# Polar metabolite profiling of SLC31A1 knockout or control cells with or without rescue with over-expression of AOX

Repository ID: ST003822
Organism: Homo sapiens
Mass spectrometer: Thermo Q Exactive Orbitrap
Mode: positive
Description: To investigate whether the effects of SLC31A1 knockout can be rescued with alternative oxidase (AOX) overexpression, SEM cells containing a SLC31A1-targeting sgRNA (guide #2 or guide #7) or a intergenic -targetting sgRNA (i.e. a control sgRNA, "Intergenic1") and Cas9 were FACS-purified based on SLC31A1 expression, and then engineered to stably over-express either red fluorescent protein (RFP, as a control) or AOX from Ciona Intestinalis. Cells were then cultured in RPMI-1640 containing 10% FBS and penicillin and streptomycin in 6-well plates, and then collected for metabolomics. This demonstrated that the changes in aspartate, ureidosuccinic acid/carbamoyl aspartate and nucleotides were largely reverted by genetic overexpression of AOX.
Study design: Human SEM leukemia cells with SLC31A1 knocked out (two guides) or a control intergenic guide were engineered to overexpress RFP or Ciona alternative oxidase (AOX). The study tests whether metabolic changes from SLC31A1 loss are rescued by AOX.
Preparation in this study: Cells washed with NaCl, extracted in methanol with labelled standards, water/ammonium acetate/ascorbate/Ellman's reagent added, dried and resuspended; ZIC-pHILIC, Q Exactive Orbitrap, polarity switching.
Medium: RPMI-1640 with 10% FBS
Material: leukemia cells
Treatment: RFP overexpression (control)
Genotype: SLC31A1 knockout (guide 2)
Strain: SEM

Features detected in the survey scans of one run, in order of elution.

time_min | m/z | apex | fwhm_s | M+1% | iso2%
7.46 | 236.014 | 1.3e5 | 24 | - | -
7.46 | 274.274 | 4.4e4 | 24 | - | -
7.46 | 110.060 | 3.5e4 | 8 | - | -
7.46 | 211.169 | 2.9e4 | 15 | - | -
7.49 | 327.102 | 1.1e5 | 47 | - | -
7.49 | 286.054 | 6.4e4 | 23 | - | -
7.49 | 273.108 | 3.6e4 | 17 | - | -
7.51 | 369.078 | 6.4e4 | 87 | - | -
7.51 | 142.123 | 4.3e4 | 26 | - | -
7.51 | 277.040 | 3.2e4 | 6 | - | -
7.54 | 253.104 | 1.3e5 | 73 | - | -
7.54 | 89.034 | 8.1e4 | 26 | - | -
7.54 | 329.047 | 7.9e4 | 29 | - | -
7.54 | 401.068 | 6.7e4 | 33 | - | -
7.54 | 224.102 | 4.1e4 | 12 | - | -
7.56 | 156.029 | 3.7e5 | 43 | - | -
7.56 | 164.067 | 1.5e5 | 41 | - | -
7.56 | 389.069 | 5.8e4 | 30 | - | -
7.56 | 122.070 | 5.3e4 | 36 | - | -
7.56 | 303.118 | 3.0e4 | 12 | - | -
7.56 | 129.139 | 3.0e4 | 17 | - | -
7.59 | 246.097 | 1.9e5 | 29 | - | -
7.59 | 385.073 | 1.4e5 | 32 | - | -
7.59 | 447.112 | 1.4e5 | 32 | - | -
7.59 | 302.086 | 1.1e5 | 97 | - | -
7.59 | 344.096 | 7.5e4 | 50 | - | -
7.59 | 319.112 | 6.2e4 | 36 | - | -
7.62 | 230.113 | 1.5e5 | 23 | - | -
7.62 | 130.123 | 6.9e4 | 27 | - | -
7.62 | 120.061 | 4.9e4 | 41 | - | -
7.62 | 287.076 | 4.3e4 | 9 | - | -
7.62 | 318.128 | 4.0e4 | 11 | - | -
7.62 | 156.138 | 3.9e4 | 11 | - | -
7.64 | 160.133 | 2.5e5 | 18 | - | -
7.64 | 403.084 | 1.8e5 | 65 | - | -
7.64 | 351.042 | 1.1e5 | 11 | - | -
7.64 | 443.078 | 7.1e4 | 24 | - | -
7.64 | 469.094 | 6.6e4 | 30 | - | -
7.64 | 721.501 | 5.8e4 | 29 | - | -
7.64 | 482.149 | 4.5e4 | 35 | - | -
7.64 | 257.066 | 4.0e4 | 12 | - | -
7.64 | 158.165 | 3.5e4 | 20 | - | -
7.67 | 329.060 | 2.2e5 | 14 | - | -
7.67 | 229.082 | 1.5e5 | 47 | - | -
7.67 | 277.089 | 1.2e5 | 14 | - | -
7.67 | 144.102 | 9.2e4 | 14 | - | -
7.67 | 177.160 | 7.5e4 | 33 | - | -
7.67 | 267.119 | 5.2e4 | 15 | - | -
7.67 | 422.128 | 3.9e4 | 17 | - | -
7.69 | 130.159 | 2.0e5 | 118 | - | -
7.69 | 157.050 | 6.0e4 | 54 | - | -
7.69 | 317.047 | 4.5e4 | 11 | - | -
7.69 | 438.123 | 3.7e4 | 12 | - | -
7.72 | 162.076 | 2.2e5 | 62 | - | -
7.72 | 205.191 | 1.5e5 | 109 | - | -
7.72 | 316.063 | 1.2e5 | 57 | - | -
7.72 | 413.068 | 8.5e4 | 32 | - | -
7.72 | 457.075 | 5.1e4 | 12 | - | -
7.72 | 120.070 | 4.5e4 | 24 | - | -
7.72 | 170.045 | 4.4e4 | 24 | - | -
7.72 | 343.063 | 3.8e4 | 15 | - | -
7.74 | 391.086 | 2.8e5 | 54 | 22 | -
7.74 | 510.145 | 8.9e4 | 21 | - | -
7.74 | 250.988 | 7.5e4 | 44 | - | -
7.74 | 212.055 | 6.8e4 | 27 | - | -
7.74 | 249.080 | 4.9e4 | 18 | - | -
7.74 | 346.112 | 4.3e4 | 29 | - | -
7.77 | 194.118 | 1.6e5 | 130 | - | -
7.77 | 292.083 | 1.1e5 | 15 | - | -
7.77 | 209.003 | 7.8e4 | 17 | - | -
7.77 | 435.092 | 6.3e4 | 11 | - | -
7.77 | 116.037 | 5.5e4 | 21 | - | -
7.77 | 375.012 | 5.0e4 | 6 | - | -
7.77 | 159.186 | 4.3e4 | 32 | - | -
7.77 | 326.107 | 3.5e4 | 18 | - | -
7.79 | 359.038 | 3.4e5 | 9 | - | -
7.79 | 354.082 | 1.9e5 | 12 | - | -
7.79 | 213.123 | 1.4e5 | 76 | - | -
7.79 | 358.042 | 1.0e5 | 7 | - | -
7.79 | 374.998 | 9.8e4 | 6 | - | -
7.79 | 243.097 | 6.2e4 | 24 | - | -
7.79 | 353.086 | 6.1e4 | 7 | - | -
7.79 | 256.045 | 5.6e4 | 12 | - | -
7.79 | 168.077 | 5.4e4 | 14 | - | -
7.82 | 244.129 | 1.1e5 | 15 | - | -
7.82 | 217.071 | 1.0e5 | 34 | - | -
7.82 | 528.100 | 6.8e4 | 21 | - | -
7.82 | 384.112 | 6.0e4 | 29 | - | -
7.82 | 361.123 | 4.9e4 | 44 | - | -
7.84 | 394.104 | 8.9e4 | 9 | - | -
7.84 | 163.071 | 8.6e4 | 25 | - | -
7.84 | 370.133 | 8.2e4 | 54 | - | -
7.84 | 361.054 | 7.6e4 | 6 | - | -
7.84 | 221.085 | 7.3e4 | 65 | - | -
7.84 | 316.101 | 6.4e4 | 82 | - | -
7.84 | 788.609 | 5.7e4 | 39 | - | -
7.84 | 294.054 | 5.1e4 | 38 | - | -
7.84 | 349.075 | 5.1e4 | 9 | - | -
7.84 | 228.232 | 4.8e4 | 24 | - | -
7.84 | 253.092 | 4.7e4 | 27 | - | -
